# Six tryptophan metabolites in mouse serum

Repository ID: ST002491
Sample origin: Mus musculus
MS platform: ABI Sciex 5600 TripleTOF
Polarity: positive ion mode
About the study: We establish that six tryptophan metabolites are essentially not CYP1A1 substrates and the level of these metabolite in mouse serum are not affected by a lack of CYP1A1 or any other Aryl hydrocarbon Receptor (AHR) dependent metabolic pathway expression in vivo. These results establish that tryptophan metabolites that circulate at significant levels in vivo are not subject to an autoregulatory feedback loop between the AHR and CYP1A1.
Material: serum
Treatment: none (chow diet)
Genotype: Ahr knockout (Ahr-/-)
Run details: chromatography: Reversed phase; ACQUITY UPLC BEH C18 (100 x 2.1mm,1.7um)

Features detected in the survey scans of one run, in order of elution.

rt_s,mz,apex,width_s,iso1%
166,182.0806,1.7e2,26,-
166,55.0120,7.9e1,8,-
168,191.0822,6.8e2,10,-
168,157.0833,6.1e2,13,-
168,335.1260,3.9e2,23,-
168,348.0728,2.9e2,10,-
168,162.0562,2.8e2,21,-
168,234.0966,1.9e2,16,-
168,145.0495,1.4e2,23,-
168,392.2853,1.3e2,36,-
168,161.0965,9.4e1,16,-
171,655.1670,5.3e2,10,-
171,144.0659,2.6e2,10,-
171,116.0693,1.8e2,23,-
171,615.1545,7.4e1,18,-
174,122.0957,3.6e2,10,-
174,310.1770,2.7e2,8,-
176,367.1500,1.1e3,13,-
176,354.1283,5.4e2,18,-
179,140.0677,5.1e2,13,-
179,136.0743,4.4e2,10,-
179,361.1705,2.6e2,18,-
179,413.2625,2.2e2,21,-
181,199.1076,5.6e2,10,-
181,334.1126,1.8e2,18,-
187,193.9220,2.7e2,41,-
187,130.0509,1.6e2,21,-
187,154.9677,8.2e1,21,-
189,311.0746,3.9e2,18,-
189,113.9632,3.8e2,57,-
189,234.9478,3.5e2,13,-
189,313.1392,3.0e2,13,-
189,372.1053,2.5e2,16,-
189,358.2006,2.4e2,26,-
189,113.1071,2.2e2,57,-
189,382.8383,2.0e2,10,-
189,309.1995,1.8e2,28,-
189,279.0939,1.4e2,13,-
189,136.0602,1.0e2,41,-
192,120.0439,2.7e2,21,-
192,497.1002,2.2e2,21,-
192,142.9377,1.5e2,41,-
192,142.9608,9.3e1,28,-
192,133.9273,6.8e1,28,-
194,505.1010,5.1e2,16,36
194,168.0634,4.2e2,10,-
194,159.9631,8.2e1,28,-
197,297.1450,1.1e3,13,17
197,127.0729,1.0e3,10,-
197,53.0133,3.8e2,10,-
197,164.9204,2.2e2,26,-
197,257.0991,2.1e2,21,-
197,161.0181,1.5e2,13,-
200,116.0714,1.1e2,26,-
200,361.2381,9.0e1,21,-
202,225.0733,1.2e3,16,13
202,180.1013,5.0e2,13,-
202,183.0629,1.7e2,13,-
202,255.0576,1.5e2,13,-
202,167.0699,1.2e2,16,-
202,355.1077,1.1e2,13,-
202,121.0641,1.0e2,13,-
202,484.1186,1.0e2,18,-
202,202.9522,9.9e1,28,-
202,274.0130,9.8e1,16,-
202,60.0446,9.2e1,28,-
202,195.0640,7.6e1,18,-
202,232.9072,7.3e1,21,-
202,162.1116,6.3e1,26,-
205,155.0697,3.3e2,8,-
205,341.0952,2.5e2,18,-
205,182.9612,1.4e2,21,-
205,190.9325,1.2e2,39,-
205,159.1123,5.3e1,18,-
207,185.0794,5.0e2,21,-
207,173.0800,2.4e2,18,-
207,217.9882,1.8e2,13,-
207,210.9238,1.6e2,145,-
207,245.0783,1.5e2,21,-
207,345.0223,7.3e1,16,-
210,201.0740,3.2e2,13,-
210,199.0946,3.0e2,16,-
210,185.1135,1.4e2,13,-
210,149.0231,1.4e2,275,-
210,72.9369,1.2e2,264,-
210,371.3170,1.2e2,16,-
210,131.9684,1.0e2,26,-
210,114.9695,1.0e2,57,-
210,284.8711,9.3e1,16,-
210,301.0801,6.6e1,21,-
212,55.0093,1.6e2,47,-
212,82.9964,1.2e2,52,-
212,136.9229,6.2e1,23,-
215,199.0582,2.5e2,13,-
215,204.1246,9.5e1,47,-
215,235.1677,7.4e1,28,-
218,255.0597,2.9e2,21,-
218,291.1423,1.7e2,16,-
220,171.0640,3.3e2,16,-
220,309.1431,1.0e2,21,-
223,384.3084,2.5e2,21,-
223,272.1377,1.7e2,13,-
223,310.1127,1.1e2,36,-
223,332.0941,1.0e2,31,-
223,126.9625,8.1e1,21,-
223,280.1000,7.4e1,31,-
225,391.2850,1.0e3,10,-
225,119.0881,5.2e2,13,-
225,122.9636,4.7e2,122,-
225,165.0541,4.5e2,18,-
225,130.0472,3.4e2,21,-
225,171.0987,2.6e2,16,-
225,143.9590,2.4e2,18,-
225,115.0758,1.1e2,23,-
231,271.1168,4.1e2,10,-
231,394.1639,2.5e2,10,-
231,313.1441,2.2e2,70,-
231,177.0909,1.5e2,13,-
231,436.3409,1.4e2,26,-
231,155.0695,1.0e2,18,-
231,140.9876,5.5e1,18,-
231,232.9052,5.0e1,23,-
231,99.9686,4.8e1,16,-
233,304.1518,5.6e2,13,-
233,195.9139,9.4e1,10,-
233,249.1859,8.3e1,16,-
233,186.9579,8.1e1,21,-
233,115.9641,6.6e1,18,-
233,519.1439,6.3e1,16,-
236,271.1151,4.2e2,16,-
236,182.0814,4.0e2,8,-
236,178.0859,3.0e2,10,-
236,179.0702,7.3e1,18,-
236,306.8514,7.2e1,21,-
236,131.9672,5.7e1,18,-
236,386.1510,5.7e1,13,-
238,181.0860,1.6e2,10,-
238,208.1335,7.9e1,31,-
238,197.0797,7.5e1,16,-
238,245.0785,6.5e1,18,-
238,157.9663,4.7e1,10,-
241,239.0896,5.3e2,10,-
241,199.0960,3.7e2,10,-
241,199.0578,2.7e2,10,-
241,236.9407,1.6e2,23,-
241,279.0934,1.6e2,36,-
241,336.1274,1.5e2,13,-
241,341.0951,1.3e2,10,-
241,193.9215,1.3e2,23,-
241,511.1578,1.2e2,13,-
241,416.2156,1.2e2,13,-
241,185.0806,1.1e2,18,-
241,129.0532,9.3e1,18,-
241,133.9275,8.7e1,62,-
241,84.9595,6.6e1,18,-
241,171.9924,6.6e1,21,-
241,132.0772,4.5e1,23,-
241,121.0646,4.3e1,21,-
241,154.9671,4.2e1,16,-
244,225.0730,2.0e2,13,-
244,227.0856,7.8e1,16,-
244,126.9594,5.0e1,13,-
246,157.0831,6.9e2,13,-
246,318.1672,1.7e2,16,-
246,284.8695,9.1e1,10,-
246,180.1012,8.5e1,36,-
246,297.1443,6.5e1,13,-
246,315.1583,6.1e1,26,-
249,190.0501,3.6e2,10,-
251,245.0999,1.4e3,10,-
251,141.0908,8.9e2,13,-
251,259.0256,6.6e2,13,-
251,95.0855,5.1e2,13,-
251,181.0838,2.9e2,21,-
251,446.1212,2.0e2,18,-
251,613.1559,1.6e2,18,-
251,102.0908,7.4e1,28,-
251,77.3430,7.0e1,62,-
254,140.0680,3.9e2,36,-
254,257.1464,1.8e2,16,-
254,392.2857,1.3e2,26,-
254,126.9637,9.5e1,18,-
254,184.0581,6.7e1,18,-
254,77.9982,4.3e1,47,-
257,137.0589,8.9e2,13,-
257,114.0911,4.6e2,8,-
257,197.0779,1.3e2,8,-
259,201.1098,4.8e2,16,-
259,393.2961,1.2e2,47,-
259,177.9477,1.2e2,60,-
259,155.1065,1.1e2,31,-
259,270.8907,9.6e1,39,-
259,308.0876,8.8e1,34,-
259,81.9371,8.3e1,109,-
259,361.2361,7.9e1,13,-
259,62.8658,6.9e1,41,-
262,68.9932,1.7e2,249,-
262,215.0166,8.5e1,75,-
264,218.9701,4.4e2,13,-
264,166.0858,2.4e2,16,-
